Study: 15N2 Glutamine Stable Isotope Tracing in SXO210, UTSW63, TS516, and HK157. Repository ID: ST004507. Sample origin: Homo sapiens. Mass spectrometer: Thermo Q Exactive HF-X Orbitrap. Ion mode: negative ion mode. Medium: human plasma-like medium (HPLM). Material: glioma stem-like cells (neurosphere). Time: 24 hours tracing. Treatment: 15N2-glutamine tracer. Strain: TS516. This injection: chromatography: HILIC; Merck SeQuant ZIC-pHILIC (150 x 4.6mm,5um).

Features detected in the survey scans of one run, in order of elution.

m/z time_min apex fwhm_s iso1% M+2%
97.968 3.64 4.9e4 19 - -
212.027 3.66 4.6e4 35 - -
360.239 3.68 1.2e5 47 - -
116.958 3.70 1.2e5 11 - -
131.908 3.70 6.9e4 19 - -
166.016 3.70 6.7e4 21 - -
497.167 3.70 4.2e4 27 - -
115.934 3.72 2.0e5 19 - -
212.016 3.72 8.9e4 39 - -
117.931 3.72 7.6e4 8 - -
209.976 3.72 7.2e4 24 - -
156.912 3.72 6.5e4 13 - -
219.905 3.72 5.5e4 14 - -
142.953 3.74 4.3e5 16 - -
269.063 3.74 1.5e5 16 - -
158.927 3.74 1.3e5 18 - -
205.964 3.74 8.2e4 15 - -
310.013 3.74 4.9e4 14 - -
110.981 3.74 4.7e4 26 - -
178.880 3.74 3.7e4 7 - -
157.901 3.74 3.7e4 11 - -
159.102 3.74 3.5e4 18 - -
224.021 3.76 5.7e5 199 - -
105.960 3.76 2.6e5 16 - -
96.960 3.76 8.6e4 19 - -
156.910 3.76 7.8e4 18 - -
235.879 3.76 6.4e4 13 - -
200.129 3.76 4.3e4 12 - -
121.944 3.80 9.8e4 99 - -
119.947 3.82 3.4e5 90 - -
80.965 3.82 9.5e4 24 - -
160.512 3.82 3.5e4 24 - -
160.015 3.84 1.2e5 104 - -
96.986 3.84 6.1e4 21 - -
185.998 3.86 4.1e4 40 - -
190.895 3.86 4.0e4 7 - -
385.111 3.88 7.5e4 47 - -
76.970 3.90 7.2e5 27 - -
167.020 3.90 7.2e4 42 - -
194.937 3.90 5.8e4 43 - -
